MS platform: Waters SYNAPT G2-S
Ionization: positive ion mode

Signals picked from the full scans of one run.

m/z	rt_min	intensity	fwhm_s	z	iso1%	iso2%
530.870	10.11	9.6e2	6	-	-	-
623.404	10.11	9.5e2	15	-	-	-
519.877	10.11	9.3e2	5	-	-	-
617.414	10.11	8.6e2	10	3	58	-
685.477	10.11	8.5e2	8	-	-	-
667.435	10.11	7.9e2	11	-	-	-
723.499	10.11	7.5e2	14	-	-	-
516.356	10.11	7.0e2	6	-	-	-
797.494	10.11	6.6e2	13	-	-	-
618.418	10.11	6.5e2	9	-	-	-
528.392	10.11	6.5e2	6	-	-	-
628.748	10.11	6.2e2	8	-	-	-
522.354	10.11	5.5e2	7	-	-	-
594.068	10.13	1.9e3	7	3	122	-
754.024	10.13	1.8e3	7	2	56	-
628.408	10.13	1.6e3	7	2	68	-
623.421	10.13	1.5e3	9	-	-	-
595.723	10.13	1.1e3	8	3	68	-
775.481	10.13	9.5e2	7	2	56	-
686.793	10.13	8.8e2	9	3	121	-
587.076	10.13	7.8e2	6	-	-	-
679.446	10.13	7.7e2	9	-	-	-
742.478	10.13	6.5e2	8	-	-	-
599.727	10.13	6.5e2	7	-	-	-
616.388	10.13	5.6e2	6	-	-	-
141.959	10.13	4.9e2	7	-	-	-
601.413	10.13	4.8e2	9	-	-	-
600.398	10.13	4.3e2	6	-	-	-
579.393	10.15	1.9e3	8	3	90	-
609.080	10.15	1.9e3	9	-	-	-
732.007	10.15	1.8e3	12	2	79	-
614.938	10.15	1.6e3	9	2	69	-
592.420	10.15	1.3e3	11	3	100	-
633.914	10.15	1.2e3	7	2	106	-
731.958	10.15	1.1e3	7	-	-	-
756.496	10.15	1.0e3	4	1	48	-
858.099	10.15	1.0e3	9	-	-	-
734.487	10.15	1.0e3	5	-	-	-
581.047	10.15	9.8e2	6	-	-	-
636.395	10.15	9.8e2	6	-	-	-
658.109	10.15	8.0e2	10	-	-	-
689.450	10.15	7.9e2	11	-	-	-
670.799	10.15	7.2e2	9	-	-	-
860.574	10.15	6.3e2	8	-	-	-
517.674	10.15	6.0e2	5	-	-	-
763.544	10.17	1.7e3	10	-	-	-
750.989	10.17	1.6e3	10	2	131	-
723.469	10.17	1.6e3	11	2	70	-
745.477	10.17	1.4e3	9	2	75	-
753.468	10.17	1.2e3	9	2	50	-
655.792	10.17	9.0e2	5	-	-	-
713.477	10.17	8.4e2	18	-	-	-
566.703	10.17	8.4e2	4	-	-	-
672.788	10.17	8.3e2	9	-	-	-
685.143	10.17	7.9e2	7	-	-	-
729.470	10.17	7.8e2	11	-	-	-
627.423	10.17	7.7e2	10	-	-	-
637.394	10.17	7.6e2	4	-	-	-
614.395	10.17	6.9e2	11	-	-	-
559.043	10.17	6.9e2	10	-	-	-
720.478	10.17	6.8e2	11	-	-	-
508.383	10.17	6.7e2	25	-	-	-
766.514	10.17	6.3e2	9	-	-	-
696.462	10.17	5.6e2	18	-	-	-
736.979	10.17	5.3e2	6	-	-	-
601.046	10.17	4.8e2	6	-	-	-
657.440	10.18	1.8e3	7	3	60	-
835.583	10.18	1.3e3	11	2	118	-
732.012	10.18	1.3e3	9	2	112	-
606.395	10.18	1.2e3	10	-	-	-
712.473	10.18	1.0e3	8	-	-	-
650.452	10.18	9.1e2	22	-	-	-
586.373	10.18	9.1e2	9	-	-	-
672.118	10.18	8.8e2	14	-	-	-
641.114	10.18	8.6e2	10	-	-	-
719.491	10.18	8.2e2	19	-	-	-
768.502	10.18	7.5e2	9	-	-	-
603.403	10.18	7.2e2	11	-	-	-
673.772	10.18	5.8e2	7	-	-	-
663.104	10.18	5.5e2	12	-	-	-
243.884	10.18	3.9e2	8	-	-	-
601.436	10.20	2.6e3	10	2	69	-
603.916	10.20	2.4e3	9	2	79	-
564.719	10.20	1.4e3	10	3	100	-
592.925	10.20	1.4e3	5	2	64	-
577.742	10.20	1.3e3	9	3	115	-
677.455	10.20	1.2e3	10	-	-	-
838.062	10.20	1.1e3	9	2	96	-
563.067	10.20	1.0e3	12	3	87	-
860.072	10.20	8.9e2	7	-	-	-
700.481	10.20	6.6e2	12	-	-	-
641.785	10.20	5.6e2	8	-	-	-
768.514	10.20	5.6e2	7	-	-	-
688.783	10.20	5.6e2	9	-	-	-
738.507	10.20	3.7e2	7	-	-	-
719.507	10.22	2.1e3	10	-	-	-
709.998	10.22	1.8e3	9	2	90	-
728.978	10.22	1.8e3	9	2	79	-
813.571	10.22	1.7e3	10	2	98	-
642.767	10.22	1.4e3	8	3	81	-
550.044	10.22	1.3e3	8	-	-	-
643.099	10.22	1.1e3	7	-	-	-
731.454	10.22	1.0e3	10	-	-	-
637.420	10.22	8.6e2	9	-	-	-
724.466	10.22	8.2e2	13	-	-	-
581.388	10.22	7.6e2	10	-	-	-
595.403	10.22	7.2e2	6	-	-	-
824.037	10.22	6.8e2	6	2	144	-
629.743	10.22	6.3e2	13	-	-	-
635.440	10.22	5.5e2	10	-	-	-
678.193	10.22	4.1e2	10	-	-	-
687.985	10.25	1.9e3	7	2	72	-
581.902	10.25	1.7e3	9	-	-	-
579.425	10.25	1.6e3	9	2	61	-
816.047	10.25	1.5e3	8	2	85	-
701.459	10.25	1.4e3	17	2	76	-
628.091	10.25	1.4e3	6	3	103	-
611.902	10.25	9.9e2	10	-	-	-
693.459	10.25	9.8e2	23	-	-	-
773.012	10.25	9.5e2	15	-	-	-
729.978	10.25	9.5e2	14	-	-	-
635.409	10.25	9.2e2	11	-	-	-
570.912	10.25	8.6e2	7	-	-	-
615.405	10.25	7.8e2	19	-	-	-
683.449	10.25	7.7e2	15	-	-	-
721.151	10.25	7.1e2	11	-	-	-
818.533	10.25	6.3e2	7	-	-	-
633.753	10.25	5.0e2	8	-	-	-
311.256	10.25	4.4e2	7	-	-	-
794.542	10.26	2.0e3	9	-	-	-
709.442	10.26	1.6e3	8	1	46	-
679.439	10.26	1.5e3	11	1	41	-
707.462	10.26	1.4e3	17	2	63	-
706.964	10.26	1.4e3	9	2	87	-
690.460	10.26	1.2e3	10	2	51	-
626.441	10.26	1.0e3	9	3	114	-
648.421	10.26	9.3e2	6	-	-	-
783.044	10.26	9.2e2	8	-	-	-
548.392	10.26	8.9e2	10	-	-	-
551.694	10.26	8.3e2	9	-	-	-
676.444	10.26	8.0e2	14	-	-	-
726.481	10.26	7.2e2	11	-	-	-
804.507	10.26	6.5e2	7	-	-	-
688.457	10.26	6.4e2	19	-	-	-
748.509	10.26	6.1e2	9	-	-	-
753.495	10.26	5.2e2	11	-	-	-
791.557	10.28	2.6e3	10	2	91	-
996.602	10.28	2.4e3	3	-	-	-
665.969	10.28	1.2e3	7	2	64	-
684.952	10.28	1.2e3	12	2	73	-
611.763	10.28	1.1e3	6	3	102	-
606.424	10.28	9.2e2	8	-	-	-
559.890	10.28	9.1e2	7	-	-	-
712.482	10.28	8.4e2	7	-	-	-
668.445	10.28	8.3e2	19	-	-	-
665.417	10.28	8.3e2	11	-	-	-
679.472	10.28	8.2e2	18	-	-	-
133.086	10.28	7.3e2	16	-	-	-
711.453	10.28	7.0e2	12	-	-	-
663.446	10.28	6.9e2	11	-	-	-
557.416	10.28	6.8e2	7	-	-	-
704.487	10.28	6.6e2	19	-	-	-
605.421	10.28	6.6e2	8	-	-	-
952.576	10.30	3.0e3	4	1	59	-
139.988	10.30	2.3e3	105	-	-	-
699.977	10.30	1.4e3	11	-	-	-
706.473	10.30	1.3e3	12	-	-	-
770.547	10.30	1.2e3	8	-	-	-
643.960	10.30	1.2e3	7	2	93	-
599.077	10.30	1.2e3	11	3	60	-
802.521	10.30	8.1e2	7	2	79	-
689.809	10.30	8.0e2	5	-	-	-
706.143	10.30	5.2e2	9	-	-	-
770.046	10.31	3.0e3	9	-	-	-
908.554	10.31	2.1e3	4	-	-	-
792.055	10.31	1.9e3	8	2	53	-
613.416	10.31	1.5e3	8	3	84	-
657.429	10.31	1.4e3	12	2	50	-
794.037	10.31	1.4e3	11	2	138	-
691.461	10.31	1.4e3	16	-	-	-
780.510	10.31	1.2e3	10	-	-	-
535.368	10.31	1.0e3	9	-	-	-
761.028	10.31	8.3e2	7	2	110	-
687.430	10.31	8.3e2	7	-	-	-
691.801	10.31	8.1e2	11	-	-	-
669.440	10.31	7.6e2	9	-	-	-
646.438	10.31	7.1e2	14	-	-	-
692.955	10.31	6.5e2	5	-	-	-
692.444	10.31	6.3e2	9	-	-	-
584.379	10.31	5.7e2	6	-	-	-
654.949	10.33	2.9e3	8	2	68	-
652.472	10.33	2.4e3	8	2	85	-
772.021	10.33	2.3e3	9	2	97	-
739.018	10.33	9.9e2	7	2	73	-
677.124	10.33	8.7e2	15	-	-	-
675.137	10.33	8.6e2	5	3	108	-
604.400	10.33	8.2e2	8	-	-	-
582.748	10.33	8.1e2	6	-	-	-
662.112	10.33	7.8e2	8	-	-	-
597.090	10.33	7.4e2	5	3	106	-
